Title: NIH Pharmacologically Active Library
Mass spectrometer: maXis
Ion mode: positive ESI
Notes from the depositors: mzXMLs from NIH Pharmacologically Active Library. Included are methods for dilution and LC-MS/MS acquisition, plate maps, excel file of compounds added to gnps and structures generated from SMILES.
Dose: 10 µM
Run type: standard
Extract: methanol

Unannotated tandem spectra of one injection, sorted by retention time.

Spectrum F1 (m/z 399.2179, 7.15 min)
strong (>30%): 95.0814 104.9754 109.1058 136.0747 137.0809 150.1001 150.1294 156.1112 156.1434 157.1393 174.0009 181.9472 197.0653 210.0346 210.0919 224.1585 239.8134 390.1429

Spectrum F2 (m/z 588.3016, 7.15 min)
strong (>30%): 268.1084 283.1314
medium (5-30%): 240.1112 266.1281 269.1095 284.1326
weak (<5%): 267.1285 282.1225 285.1350 314.0957

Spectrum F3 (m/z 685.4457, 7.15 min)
strong (>30%): 102.1279 130.0553 155.0760 213.0073 272.1531 282.1390 312.2789 348.2133 366.8552 399.1971 400.2238 424.7571 431.1677 489.8601 518.0499 520.1357 643.4116 664.6767

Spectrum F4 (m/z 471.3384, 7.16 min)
strong (>30%): 81.9691 115.9561 171.1380 194.1121 199.1242 225.8902 248.1759 298.7543 300.2767 320.1891 335.2631 352.1986 380.1750 390.2411 417.3246 425.3439 452.3962 469.2934

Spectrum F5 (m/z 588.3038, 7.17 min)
strong (>30%): 268.1096 283.1320
medium (5-30%): 240.1134 266.1299 269.1117 284.1361
weak (<5%): 267.1303 282.1227 285.1366 314.0943

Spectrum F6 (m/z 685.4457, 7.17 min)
strong (>30%): 198.9248 218.9476 250.1803 288.1513 301.8963 387.0825 388.1914 402.3327 437.7761 473.9743 497.2883 577.3708 610.7053 655.4521 677.4160 683.4139 683.4525 683.6360

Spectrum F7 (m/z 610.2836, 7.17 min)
strong (>30%): 305.1125 306.1150
medium (5-30%): 75.0491 135.0041 290.0822 291.1015 304.1483 334.2143 335.2156 369.2185 377.2197 441.2360 442.2139 454.1121 478.9137 554.2343 571.3351 595.5874

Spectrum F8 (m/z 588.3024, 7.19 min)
strong (>30%): 268.1078 283.1331
medium (5-30%): 107.0923 113.0914 122.0148 126.0890 131.0877 149.0728 149.0898 185.0556 214.1225 240.1093 266.1270 269.1099 282.1179 284.1338 314.0868 471.2525

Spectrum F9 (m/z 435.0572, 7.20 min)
strong (>30%): 90.8711 267.0203 269.0198 278.9037 280.9040 320.9427 336.1270 338.9499 348.9551 352.9420 359.0402 377.0016 379.0078 380.9997 381.9999 382.9999 383.9950 399.9766

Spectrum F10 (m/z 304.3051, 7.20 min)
strong (>30%): 89.0420 91.0572 92.0588 128.8822 148.0345 149.1311 194.9650 196.9646 204.1731 210.9411 212.2404 219.1685 222.9547 222.9756 224.9625 233.1717 300.1558
medium (5-30%): 176.0308

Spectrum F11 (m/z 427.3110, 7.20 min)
strong (>30%): 81.9204 133.1030 158.1018 184.8878 185.1260 186.1185 261.8345 288.2585 314.2337 325.1474 356.2513 371.0601 385.2519 400.3310 409.2805 410.4249 413.3128 423.1463

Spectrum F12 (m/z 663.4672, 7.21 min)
strong (>30%): 327.0794 383.1435 439.2033 495.2665 496.2688 551.3286
medium (5-30%): 156.9453 214.1240 251.0443 299.1257 305.1764 311.2841 347.1220 440.1997 552.3244 577.5981 608.3831 661.4272

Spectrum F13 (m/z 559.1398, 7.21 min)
strong (>30%): 94.9572 154.0045 158.8936 199.1072 201.1033 219.1420 269.9836 277.1498 297.7985 301.8961 318.7055 345.2483 387.1645 487.3345 500.3195 513.4573 517.3566 544.4660

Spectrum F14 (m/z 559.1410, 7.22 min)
strong (>30%): 142.9383 167.0052 174.1242 184.8909 225.0503 230.0098 236.8422 251.9715 267.2079 281.0551 282.0420 302.1349 312.0995 313.1798 332.8294 403.2434 435.3102 442.3478

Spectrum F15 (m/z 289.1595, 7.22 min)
strong (>30%): 80.0381 137.9196 171.1041 175.0973 216.0938 230.1909 249.1362 256.1431 258.1282 270.2192 272.1986 273.1977 287.1454

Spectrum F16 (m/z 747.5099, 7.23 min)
strong (>30%): 175.9622 186.9830 205.0846 233.0824 251.0942 261.1716 293.7903 307.0848 310.8174 387.2665 446.3081 523.2466 576.3715 719.3356 743.9912 744.5245 747.5040 747.5149

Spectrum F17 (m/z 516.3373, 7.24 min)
strong (>30%): 107.0520 119.0498 147.1208 152.9691 175.1125 202.1259 220.1327 248.1251 304.1485 344.1853 404.2050 405.2605 456.3140
medium (5-30%): 138.0623 151.0845 171.0235 181.0973 400.2617

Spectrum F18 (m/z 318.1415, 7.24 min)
strong (>30%): 114.0133 141.0223
medium (5-30%): 47.9142 103.0532 105.0488 106.1102 113.8399 114.8550 115.0108 116.0024 134.0117 141.0837 142.0260 143.0168 143.0360 146.1014 161.0944 316.3191

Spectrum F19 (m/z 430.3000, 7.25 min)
strong (>30%): 301.7582 430.2954
medium (5-30%): 91.9368 95.0873 131.0856 185.1533 208.1095 213.1294 268.1883 311.2930 318.1620 319.1658 375.2049 391.2201 392.2372 427.3367 428.1563 428.3458

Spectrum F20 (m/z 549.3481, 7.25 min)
strong (>30%): 50.9973 107.0842 115.9657 149.0980 161.0713 184.8869 197.1045 225.0777 258.1443 322.1724 377.1954 434.2480 438.2143 489.3185 508.3699 549.3489
medium (5-30%): 179.0675 346.7851

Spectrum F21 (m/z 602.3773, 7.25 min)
strong (>30%): 97.0360 109.1058 150.0612 191.1455 194.0872 246.1481 247.1566 274.1440 292.1541 301.1224 370.1869 430.2373 431.2074 469.2634 480.9327 482.3191 490.2318 542.3466

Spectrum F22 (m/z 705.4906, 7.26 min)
strong (>30%): 118.9717 148.1219 190.9062 193.1235 254.8961 265.9636 297.2358 319.1679 360.2561 382.2852 406.8326 419.7066 430.2840 443.4455 551.3365 607.3658 661.8168 702.8098

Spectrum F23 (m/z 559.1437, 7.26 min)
strong (>30%): 133.1077 192.9327 222.9089 265.1527 310.2705 365.1419 383.3055 384.3817 396.9339 422.0503 428.3911 442.8632 513.3632 515.3538 525.3052 532.7944 554.1831 557.4348

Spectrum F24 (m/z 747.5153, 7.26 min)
strong (>30%): 101.0947 127.0721 177.0952 177.1312 187.0784 191.8919 205.0515 205.0855 250.1836 251.0897 287.1288 288.1482 303.8998 402.2531 463.2316 575.3555 646.6722 688.4711

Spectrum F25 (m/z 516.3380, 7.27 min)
strong (>30%): 147.1127 174.1299 175.1086 202.1230 203.1253 220.1302 248.1319 249.1293 266.1370 344.1833 404.2047 456.3057
medium (5-30%): 107.0521 133.0658 286.1043 322.1991 405.2081 457.3135

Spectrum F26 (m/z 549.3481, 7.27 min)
strong (>30%): 133.0480 133.0686 179.0696 184.8906 216.0799 224.0632 227.9769 276.1700 322.1648 348.2356 377.1846 378.1895 378.2233 435.1898 437.2014 437.2398 489.3157 502.1601

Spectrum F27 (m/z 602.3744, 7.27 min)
strong (>30%): 109.9640 128.9523 150.1337 178.0541 201.1270 228.1364 246.1481 256.1297 274.1501 276.1555 292.1551 366.2274 370.1996 414.2199 430.2205 517.3727 543.3486 544.2388

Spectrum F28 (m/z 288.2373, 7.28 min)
strong (>30%): 272.2012 273.2066 288.2331
medium (5-30%): 91.0325 147.1068 167.0875 202.1200 216.1366 230.1546 232.1684 242.9147 245.1846 258.1314 258.1845 263.1466 266.2654 274.2022 286.2289

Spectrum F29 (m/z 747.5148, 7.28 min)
strong (>30%): 177.0966 205.0879 251.0907 432.9673 442.2725 575.3621 687.5042 688.4971
medium (5-30%): 75.0577 108.0254 168.2085 187.0695 258.1538 321.1941 381.2079 463.2246 543.6215 745.5882

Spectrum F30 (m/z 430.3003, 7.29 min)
strong (>30%): 83.9596 94.0865 120.0900 129.0653 150.0952 206.1987 318.1768 319.1762 374.2415 430.2948
medium (5-30%): 52.9905 116.0547 135.1198 157.1025 158.9865 190.0490 194.1980 345.1967

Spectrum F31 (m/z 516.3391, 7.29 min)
strong (>30%): 187.0991 202.1230 220.1333 243.1397 248.1255 266.1337 404.1896 456.3040
medium (5-30%): 123.0635 124.0458 157.1049 174.0972 175.1110 221.1304 257.2360 344.1785 345.1798 429.4419

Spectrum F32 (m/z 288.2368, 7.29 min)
strong (>30%): 272.2018 273.2086
medium (5-30%): 46.9915 63.0725 96.9986 104.0455 170.0228 185.1099 210.0923 229.8710 232.1791 233.1688 246.2857 257.1806 258.1866 259.1781 264.1489 274.2153

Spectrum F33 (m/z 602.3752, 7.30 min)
strong (>30%): 100.9166 122.0984 145.0652 171.0859 176.1524 181.0597 205.1243 246.1501 250.0827 274.1401 292.1590 309.1565 325.2103 363.2691 490.2289 491.2663 542.3370 575.9399

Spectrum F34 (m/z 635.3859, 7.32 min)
strong (>30%): 205.0820 251.0948 331.2126 463.2339 515.3351 520.2997 632.4210 633.4139
medium (5-30%): 235.1394 284.1486 291.0882 307.2630 352.1764 464.2387 523.2473 572.3838 575.3555 577.3334

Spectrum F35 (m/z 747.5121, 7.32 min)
strong (>30%): 205.0887 251.0891 269.1048 576.3648 688.5172 747.5041
medium (5-30%): 142.0878 165.8294 187.0749 188.0815 233.0786 246.0923 351.1013 381.2120 449.3030 463.2359 575.3465 685.3653

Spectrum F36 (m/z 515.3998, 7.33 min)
strong (>30%): 95.0834 121.0933 145.0281 175.0685 179.0995 203.0756 235.0479 239.2437 250.0672 251.0564 324.0076 336.4012 405.3327 411.4300 429.2031 429.2567 489.2350 512.3401

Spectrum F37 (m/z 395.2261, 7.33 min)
strong (>30%): 48.0466 98.9616 126.9775 137.0376 145.0080 146.0702 151.0087 155.0414 161.0284 172.9629 173.0074 174.9883 175.9966 191.0272 208.1755 219.0362 231.9731 269.0495

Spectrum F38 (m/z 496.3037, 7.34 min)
strong (>30%): 109.1010 134.0853 135.1129 141.0931 149.0923 172.0948 205.9730 208.2328 223.0871 226.9443 323.1732 354.8292 364.1933 409.7238 424.3552 451.1777 465.9750 493.3036

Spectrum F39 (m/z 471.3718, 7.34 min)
strong (>30%): 250.0645 306.1297 362.1873
medium (5-30%): 129.9577 135.0828 137.1377 147.1062 171.1119 174.0323 198.0387 212.0672 232.2003 269.9380 276.0511 302.2284 313.0770 363.1975 424.3961

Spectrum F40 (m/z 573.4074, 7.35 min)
strong (>30%): 573.3998
medium (5-30%): 135.0781 173.0774 205.2025 208.1553 251.0972 251.1886 362.1722 392.1818 398.7995 399.8415 441.2351 495.1779 496.3301 539.3282 545.4048 571.3477 571.4874

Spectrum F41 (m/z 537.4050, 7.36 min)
strong (>30%): 496.2958 497.2997
medium (5-30%): 116.0611 169.0019 211.2044 227.0282 276.8155 282.2812 389.7498 396.7870 450.7509 479.3624 495.3684 496.3922 498.3096 498.3294 498.3368 534.3387

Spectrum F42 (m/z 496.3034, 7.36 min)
strong (>30%): 106.9050 115.0876 135.1129 142.9907 161.1394 189.1666 194.0039 229.9706 241.1652 250.1771 259.1621 286.8083 316.2340 383.1416 429.8916 463.2509 493.1958 493.3417

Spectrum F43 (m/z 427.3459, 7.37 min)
strong (>30%): 92.9010 121.0998 123.9328 137.1330 147.1014 150.0294 174.9789 264.1165 268.1132 327.2001 380.3457 385.2614 386.9768 393.2151 395.3057 408.2990 425.2905 425.3315

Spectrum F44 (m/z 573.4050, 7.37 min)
strong (>30%): 573.3994
medium (5-30%): 151.0379 171.1041 202.9904 304.9680 331.1287 412.8115 419.2132 441.1933 455.3472 485.3377 491.3676 492.3167 533.3975 563.9238 570.4227 570.8785 571.4922

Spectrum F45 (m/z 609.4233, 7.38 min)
strong (>30%): 121.0232 184.8906 187.0919 193.1313 205.1968 242.0965 278.1365 288.1176 296.1489 301.1844 324.1436 327.1137 334.1997 455.2241 531.6187 544.9912 567.4551 609.4167

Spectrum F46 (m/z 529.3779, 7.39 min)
strong (>30%): 103.0410 158.9630 161.1318 178.8890 206.1073 220.0771 293.9371 297.2562 305.2426 306.8861 312.1242 331.1070 347.2150 429.2687 491.3412 527.1905 527.4389 527.5059

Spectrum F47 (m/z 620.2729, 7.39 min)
strong (>30%): 268.1082 282.1246 283.1292
medium (5-30%): 69.9041 125.0987 240.1145 260.0728 266.0915 266.1277 267.1190 269.1096 284.1334 315.1203 331.2229 498.3941 617.3552 617.4459 618.4427

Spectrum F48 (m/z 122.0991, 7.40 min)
strong (>30%): 106.0661 107.0724 108.0760

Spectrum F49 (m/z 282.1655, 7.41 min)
strong (>30%): 107.0485 119.0873 120.0548 168.0807 180.0848 226.0984
medium (5-30%): 98.0324 106.1326 117.0689 119.0497 124.1100 130.0621 155.0784 183.0712 197.1211 227.8506 238.1611 252.1452

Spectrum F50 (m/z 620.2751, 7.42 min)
strong (>30%): 268.1071 283.1301
medium (5-30%): 61.9912 169.7971 193.0929 206.1172 269.1108 274.1430 282.1190 284.1330 285.1310 289.1512 291.1524 316.1171 344.3762 533.3453 586.8572 618.4416

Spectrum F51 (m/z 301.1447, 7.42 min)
strong (>30%): 75.0646 127.8517 129.8647 144.0457 159.1220 176.0440 184.1201 194.9698 195.9628 196.9639 212.2343 222.9652 224.9645 226.1623 237.9591 239.9458 246.1835 284.1885

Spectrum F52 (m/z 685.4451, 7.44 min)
strong (>30%): 685.4351
medium (5-30%): 87.0643 167.0567 185.1018 200.1422 206.1416 239.0528 291.1559 372.2191 385.1468 389.2471 449.2817 449.3619 465.2322 496.3170 667.4453 672.3854 683.4331

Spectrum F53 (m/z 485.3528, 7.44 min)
strong (>30%): 485.3469
medium (5-30%): 144.0852 145.1023 163.1441 175.1132 185.1316 188.1415 270.2292 335.3651 338.1336 342.1271 345.6740 447.2591 465.3266 482.2394 482.2735 482.4658 483.3712

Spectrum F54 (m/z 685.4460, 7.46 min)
strong (>30%): 117.0905 136.1193 162.0832 168.0511 177.1629 184.8908 189.1502 377.2199 463.2981 473.3160 494.2307 522.0712 547.8479 583.1845 607.4293 621.4188 641.9283 683.4477

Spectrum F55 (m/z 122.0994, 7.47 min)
strong (>30%): 92.0513 106.0774 107.0740
medium (5-30%): 106.0610

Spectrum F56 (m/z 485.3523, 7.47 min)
strong (>30%): 97.0261 108.0440 123.1166 129.0631 129.9873 157.0900 173.1068 186.0833 250.8671 333.1964 342.2596 347.2521 358.3471 404.7877 419.0544 446.3714 455.7254 482.1860

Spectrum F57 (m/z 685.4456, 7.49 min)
strong (>30%): 108.0895 117.0517 144.0851 193.2257 231.1007 284.8062 298.6784 373.0795 384.1238 393.2150 396.7552 441.1932 447.3135 486.5090 551.3517 567.4502 670.9666 683.4370

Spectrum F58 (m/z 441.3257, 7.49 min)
strong (>30%): 130.0008 131.0468 148.1193 184.8879 212.1338 215.1972 230.1758 247.1266 251.0530 256.1781 257.1793 281.2103 329.3167 354.1771 385.2403 398.2829 438.3925 439.3056

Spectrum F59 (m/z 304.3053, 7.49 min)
strong (>30%): 193.9612 194.9687 196.9689 212.2348 224.9642 286.2155 287.2240 301.8827 302.2493
medium (5-30%): 88.0121 91.0564 145.0435 145.1238 159.0969 169.7997 192.9104 211.9586 222.9624

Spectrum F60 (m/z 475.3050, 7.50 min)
strong (>30%): 251.0453 307.1076 363.1684
medium (5-30%): 64.9049 152.0694 175.0175 231.2126 239.1727 250.9994 252.0484 284.2959 291.1150 308.1186 325.1260 364.1758 388.1992 416.0649 473.4058
